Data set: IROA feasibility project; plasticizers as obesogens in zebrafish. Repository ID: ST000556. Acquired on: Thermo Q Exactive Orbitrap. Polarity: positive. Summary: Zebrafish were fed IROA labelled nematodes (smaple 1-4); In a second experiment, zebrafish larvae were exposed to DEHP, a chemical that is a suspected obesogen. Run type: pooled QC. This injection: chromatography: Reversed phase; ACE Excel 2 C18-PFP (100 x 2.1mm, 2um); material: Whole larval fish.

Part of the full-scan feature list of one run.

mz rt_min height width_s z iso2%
82.022 10.92 1.8e5 3 - -
171.138 10.92 4.4e4 4 - -
77.999 10.92 3.3e4 38 - -
249.206 10.92 3.2e4 3 - -
239.127 10.93 3.9e4 4 1 -
73.532 10.93 6.2e4 1 - -
163.075 10.93 5.5e4 4 - -
261.109 10.94 1.6e5 3 1 -
263.162 10.94 3.8e4 9 - -
83.517 10.94 6.7e4 8 - -
99.014 10.94 6.0e4 16 - -
73.532 10.95 5.9e4 1 - -
268.225 10.96 3.3e5 2 1 -
353.228 10.96 2.8e5 2 1 -
313.236 10.96 2.4e5 2 1 -
226.127 10.96 1.7e5 2 2 -
163.111 10.96 6.8e4 3 - -
183.137 10.96 3.2e4 3 - -
205.614 10.96 2.9e5 2 2 -
348.275 10.96 5.8e4 2 1 -
185.153 10.97 7.0e4 3 1 -
88.023 10.97 1.5e5 4 - -
139.111 10.97 5.5e4 5 - -
207.136 10.97 5.3e4 3 - -
366.283 10.99 1.1e5 4 1 -
73.532 10.99 5.8e4 2 - -
143.106 10.99 4.6e4 6 - -
193.974 10.99 5.8e4 80 - -
349.257 10.99 4.9e4 5 1 -
371.239 11.00 6.2e4 4 1 -
213.148 11.00 4.2e4 3 - -
231.158 11.00 5.9e4 2 - -
73.532 11.01 6.6e4 3 - -
387.274 11.01 5.7e4 4 1 -
90.507 11.02 5.3e4 2 - -
166.112 11.02 4.8e4 6 2 -
92.522 11.04 2.7e5 66 - -
99.014 11.04 4.9e4 4 - -
82.022 11.04 1.6e5 5 - -
90.503 11.04 6.0e4 8 - -
239.127 11.05 1.0e5 3 1 -
261.109 11.05 3.3e5 3 1 -
90.550 11.05 5.7e4 2 - -
88.076 11.06 2.0e5 448 - -
163.075 11.06 5.9e4 3 - -
102.062 11.06 7.9e4 3 - -
83.517 11.06 5.9e4 4 - -
108.056 11.07 3.7e4 24 - -
96.526 11.07 3.4e4 37 - -
313.236 11.08 3.1e5 2 1 -
295.227 11.08 2.5e5 2 1 -
353.228 11.09 3.0e5 2 1 -
205.614 11.09 2.9e5 2 2 -
226.127 11.09 1.5e5 2 2 -
348.275 11.09 6.3e4 2 1 -
73.532 11.09 5.4e4 1 - -
327.141 11.09 1.2e5 3 1 -
185.114 11.09 7.8e4 112 1 -
222.119 11.09 7.1e4 4 2 -
284.961 11.09 6.2e4 2 - -
286.958 11.09 6.0e4 2 - -
79.018 11.09 3.1e5 7 - -
405.285 11.09 1.9e5 4 1 -
88.023 11.09 1.4e5 52 - -
387.274 11.09 6.1e4 4 1 -
192.138 11.10 1.2e5 2 1 -
195.174 11.11 3.0e5 2 1 -
235.166 11.11 2.7e5 2 1 -
177.164 11.11 1.6e5 2 1 -
73.532 11.11 6.5e4 2 - -
616.460 11.11 7.5e4 5 1 -
221.132 11.11 6.0e4 2 - -
79.018 11.12 3.0e5 10 - -
199.169 11.12 7.9e4 2 1 -
213.185 11.12 3.8e4 2 - -
181.086 11.12 6.4e4 4 - -
102.061 11.14 9.0e4 26 - -
90.548 11.14 6.1e4 16 - -
111.055 11.14 3.9e4 74 - -
163.111 11.15 2.5e5 2 1 -
102.007 11.15 8.6e4 7 - -
181.041 11.16 2.1e5 3 2 -
169.533 11.16 8.1e4 3 2 -
224.063 11.16 6.9e4 3 - -
90.507 11.16 5.0e4 1 - -
102.063 11.16 5.0e4 2 - -
325.027 11.16 3.2e4 3 - -
263.055 11.17 3.9e4 3 1 -
225.060 11.17 3.9e4 3 - -
160.527 11.18 9.8e4 3 2 -
312.142 11.18 1.0e5 2 1 -
171.138 11.18 7.1e4 7 1 -
90.507 11.18 5.3e4 1 - -
88.039 11.18 3.9e4 3 - -
178.035 11.19 1.3e5 2 1 -
116.034 11.19 5.1e4 2 - -
138.013 11.19 3.6e4 2 - -
82.022 11.19 1.5e5 6 - -
149.521 11.19 7.8e4 2 - -
102.008 11.19 6.8e4 2 - -
157.122 11.19 4.8e4 10 - -
132.029 11.19 4.0e4 2 - -
113.071 11.19 3.2e4 37 - -
341.157 11.20 4.2e4 3 - -
90.506 11.20 6.3e4 2 - -
73.532 11.20 5.8e4 2 - -
83.517 11.21 5.6e4 2 - -
99.014 11.21 4.4e4 7 - -
89.507 11.21 1.4e5 7 - -
183.138 11.22 3.3e4 11 - -
155.107 11.23 1.4e5 3 1 -
216.231 11.23 3.9e4 2 - -
73.532 11.23 6.6e4 2 - -
82.019 11.23 3.2e4 3 - -
90.506 11.24 5.6e4 4 - -
82.022 11.26 1.6e5 10 - -
83.517 11.26 5.8e4 4 - -
168.086 11.27 7.5e4 3 - -
215.163 11.27 3.0e5 3 1 -
197.153 11.28 1.3e5 3 1 -
90.507 11.28 5.8e4 6 - -
195.174 11.29 4.3e4 3 - -
155.143 11.29 3.5e4 4 - -
244.226 11.29 4.0e4 2 - -
82.019 11.29 3.4e4 6 - -
201.112 11.30 5.0e4 5 - -
116.034 11.30 4.8e4 2 - -
178.035 11.30 1.2e5 2 - -
312.142 11.30 7.1e4 2 1 -
149.521 11.30 6.3e4 2 - -
88.039 11.30 3.6e4 3 - -
132.029 11.30 3.5e4 2 - -
73.532 11.31 6.2e4 3 - -
102.007 11.32 8.6e4 7 - -
90.503 11.32 5.0e4 4 - -
89.507 11.33 1.2e5 3 - -
83.517 11.33 5.3e4 2 - -
99.014 11.34 4.0e4 6 - -
79.018 11.34 2.8e5 11 - -
169.122 11.37 6.8e4 3 1 -
268.187 11.37 5.3e4 14 - -
266.151 11.37 1.1e5 16 - -
211.169 11.38 3.2e4 19 - -
102.008 11.38 6.7e4 2 - -
229.199 11.39 1.2e5 14 - -
89.507 11.39 1.2e5 10 - -
83.517 11.39 5.3e4 1 - -
82.022 11.40 1.5e5 2 - -
90.507 11.40 6.5e4 6 - -
331.248 11.40 6.3e4 3 1 -
90.549 11.40 5.4e4 6 - -
163.093 11.40 5.2e4 2 - -
205.179 11.41 9.3e4 2 1 -
225.195 11.42 1.6e5 2 1 -
181.122 11.43 5.9e4 3 1 -
83.517 11.44 5.5e4 4 - -
73.532 11.44 5.4e4 7 - -
674.507 11.47 4.0e4 5 1 -
90.504 11.48 5.0e4 29 - -
102.063 11.48 5.8e4 3 - -
424.327 11.49 1.7e5 5 1 6
429.282 11.49 6.5e4 5 1 -
83.517 11.50 6.0e4 3 - -
407.300 11.50 5.4e4 5 1 -
79.018 11.50 2.5e5 7 - -
73.532 11.50 5.7e4 3 - -
82.022 11.52 1.4e5 12 - -
102.006 11.52 7.1e4 3 - -
245.174 11.53 8.1e4 2 - -
255.156 11.53 3.9e4 3 - -
102.064 11.53 5.4e4 2 - -
151.075 11.54 1.6e5 4 1 -
195.137 11.54 7.0e4 3 1 -
73.532 11.54 4.9e4 2 - -
102.008 11.54 6.9e4 5 - -
213.148 11.54 3.4e4 3 - -
172.169 11.55 3.8e4 3 - -
230.247 11.55 4.8e4 3 - -
83.517 11.56 5.2e4 3 - -
73.532 11.57 4.9e4 1 - -
169.159 11.58 8.1e4 10 1 -
376.201 11.59 2.9e5 3 1 4
229.143 11.59 8.7e4 3 - -
289.175 11.59 4.4e4 3 - -
83.517 11.60 5.1e4 2 - -
293.109 11.60 4.6e4 2 - -
102.007 11.61 7.3e4 3 - -
73.532 11.61 6.4e4 3 - -
90.550 11.62 4.5e4 10 - -
89.507 11.62 1.2e5 10 - -
83.517 11.62 5.4e4 1 - -
99.014 11.63 4.1e4 10 - -
137.132 11.63 1.4e5 3 1 -
185.627 11.64 5.0e4 205 - -
162.008 11.64 3.2e4 74 - -
79.018 11.65 2.5e5 8 - -
141.071 11.66 4.9e4 79 - -
255.158 11.66 4.7e4 3 - -
348.275 11.66 3.4e4 4 - -
353.228 11.67 3.1e5 4 1 2
